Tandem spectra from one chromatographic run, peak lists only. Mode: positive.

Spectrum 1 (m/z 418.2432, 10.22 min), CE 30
364.099 87
236.527 92
205.711 87
107.529 83
99.728 100
85.234 84
72.323 87
65.500 84
56.919 80
56.509 89

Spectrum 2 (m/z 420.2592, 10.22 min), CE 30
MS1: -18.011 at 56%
341.569 83
309.745 100
110.869 85
53.572 80

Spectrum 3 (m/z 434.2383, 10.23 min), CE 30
283.728 81
115.073 90
71.019 100
59.890 79

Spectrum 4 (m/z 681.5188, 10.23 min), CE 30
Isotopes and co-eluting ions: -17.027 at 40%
478.706 83
350.220 99
153.145 89
106.851 100
103.118 83

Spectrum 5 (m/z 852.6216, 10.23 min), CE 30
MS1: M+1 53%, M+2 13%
794.568 7
184.073 100

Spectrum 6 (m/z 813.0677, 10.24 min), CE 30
633.485 4
187.081 7
186.078 28
185.077 37
184.073 100
86.096 7

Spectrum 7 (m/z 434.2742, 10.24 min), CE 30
121.318 100
90.895 83
85.524 82

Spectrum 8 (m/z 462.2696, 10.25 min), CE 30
271.748 98
124.235 97
101.282 97
77.211 100
55.053 100
53.526 88

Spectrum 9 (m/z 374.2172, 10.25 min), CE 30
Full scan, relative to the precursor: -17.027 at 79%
355.282 95
303.982 81
248.960 90
234.085 100

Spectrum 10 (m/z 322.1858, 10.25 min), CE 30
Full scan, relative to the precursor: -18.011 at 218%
302.288 86
302.069 87
296.882 81
296.037 90
264.108 78
259.165 89
257.160 83
250.934 96
247.949 80
235.823 82
209.146 85
208.100 82
204.093 97
198.012 95
185.042 91
179.830 81
170.994 93
159.983 95
138.001 87
137.173 100
130.165 84
121.023 82
119.896 82
118.081 79
117.049 96
115.884 98
113.003 87
111.150 88
106.008 93
96.906 91
84.083 83
69.072 84
68.036 79
62.923 93
56.055 90
53.059 80

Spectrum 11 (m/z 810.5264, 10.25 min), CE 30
186.078 6
185.077 20
184.073 100
86.096 4

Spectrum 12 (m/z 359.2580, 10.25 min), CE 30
337.030 80
304.571 100
302.424 90
264.476 89

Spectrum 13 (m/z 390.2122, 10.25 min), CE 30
296.061 27
282.747 24
192.935 25
167.035 31
149.023 100
109.027 29

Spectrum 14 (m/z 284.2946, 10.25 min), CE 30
284.293 100
155.495 33
149.519 34
113.925 37
102.612 35
102.602 33
89.589 38
61.133 34
56.996 31

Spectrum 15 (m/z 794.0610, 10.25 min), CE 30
184.073 100

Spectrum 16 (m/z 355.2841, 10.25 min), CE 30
338.214 87
168.837 93
105.106 92
104.974 92
87.930 100

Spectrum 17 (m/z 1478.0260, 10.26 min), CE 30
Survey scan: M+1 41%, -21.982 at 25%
623.511 52
573.486 58
424.636 45
184.074 100

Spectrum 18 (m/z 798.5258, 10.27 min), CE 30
187.082 5
186.078 33
185.076 38
184.073 100
86.096 7

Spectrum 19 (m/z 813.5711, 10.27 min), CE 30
616.129 8
484.409 8
480.527 9
186.078 17
185.076 14
184.073 100
162.180 10
86.097 17

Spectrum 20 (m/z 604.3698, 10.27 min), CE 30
427.252 94
165.596 87
124.873 92
98.476 100
88.139 99
82.764 77

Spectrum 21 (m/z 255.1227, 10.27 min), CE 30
166.921 94
161.384 94
111.044 100
89.831 92

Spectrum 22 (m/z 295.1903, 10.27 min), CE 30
167.296 100
116.600 99
106.806 88
97.827 94
92.324 80
59.582 85

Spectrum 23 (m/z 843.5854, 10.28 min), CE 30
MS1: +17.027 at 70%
660.510 93
627.537 79
439.865 64
146.982 100
133.106 67

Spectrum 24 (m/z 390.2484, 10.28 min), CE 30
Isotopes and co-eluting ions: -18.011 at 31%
363.609 21
279.663 22
270.695 19
245.309 20
149.023 100
89.270 20
76.382 20

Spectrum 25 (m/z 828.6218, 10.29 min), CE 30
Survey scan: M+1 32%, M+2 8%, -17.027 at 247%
770.570 7
184.073 100

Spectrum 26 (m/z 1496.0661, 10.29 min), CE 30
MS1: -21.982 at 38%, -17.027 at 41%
185.076 6
184.073 100

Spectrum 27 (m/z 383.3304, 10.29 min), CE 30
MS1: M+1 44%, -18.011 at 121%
383.332 100
313.347 19
107.680 21
81.761 20
59.843 23
57.159 18
55.115 18
54.857 22
54.694 20

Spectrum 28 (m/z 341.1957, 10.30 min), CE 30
205.864 100
56.970 88

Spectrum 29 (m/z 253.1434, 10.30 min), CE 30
125.172 78
56.768 86
53.013 100
52.003 71

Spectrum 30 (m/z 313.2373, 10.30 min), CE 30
217.035 86
168.456 80
161.575 100
143.245 86
129.993 92
107.910 81
70.312 85

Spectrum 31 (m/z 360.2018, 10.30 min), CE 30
180.953 86
101.428 96
57.508 100

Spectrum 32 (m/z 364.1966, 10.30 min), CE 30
348.702 91
135.012 90
114.876 100

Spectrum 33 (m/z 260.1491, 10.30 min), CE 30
159.135 100
107.002 87
99.542 87
85.639 85
59.763 99
58.213 91

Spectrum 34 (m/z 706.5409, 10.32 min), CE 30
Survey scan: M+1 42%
406.766 30
209.058 35
184.073 100
81.911 29

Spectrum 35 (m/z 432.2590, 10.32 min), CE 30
364.979 95
171.048 84
80.411 96
56.805 97
53.822 84
50.704 100

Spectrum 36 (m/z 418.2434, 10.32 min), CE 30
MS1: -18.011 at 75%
173.314 91
154.192 89
109.470 93
69.882 100
60.233 90
51.315 86

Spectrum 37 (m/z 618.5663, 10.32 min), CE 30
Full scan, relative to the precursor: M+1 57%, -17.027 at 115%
170.314 79
125.584 83
106.114 93
102.664 85
97.101 100
78.083 76

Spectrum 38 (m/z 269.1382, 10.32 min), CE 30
90.757 100
74.342 82
61.512 91
52.402 82

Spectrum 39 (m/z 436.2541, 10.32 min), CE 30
144.057 80
104.292 83
96.988 100
69.158 87
60.343 84

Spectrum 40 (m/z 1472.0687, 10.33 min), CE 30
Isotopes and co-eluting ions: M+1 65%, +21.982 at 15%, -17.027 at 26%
185.077 6
184.073 100

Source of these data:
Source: Caenorhabditis elegans
MS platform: Thermo Orbitrap ID-X Tribrid
Study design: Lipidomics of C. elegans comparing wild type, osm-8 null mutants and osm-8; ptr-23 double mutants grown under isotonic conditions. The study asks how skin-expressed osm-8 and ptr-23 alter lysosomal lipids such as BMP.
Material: whole worms (day 1 adults)
Medium: NGM plates with OP50, 51 mM NaCl
Time: day 1 adult
Genotype: wild type
Method: positive mode lipidomics, C18
Study: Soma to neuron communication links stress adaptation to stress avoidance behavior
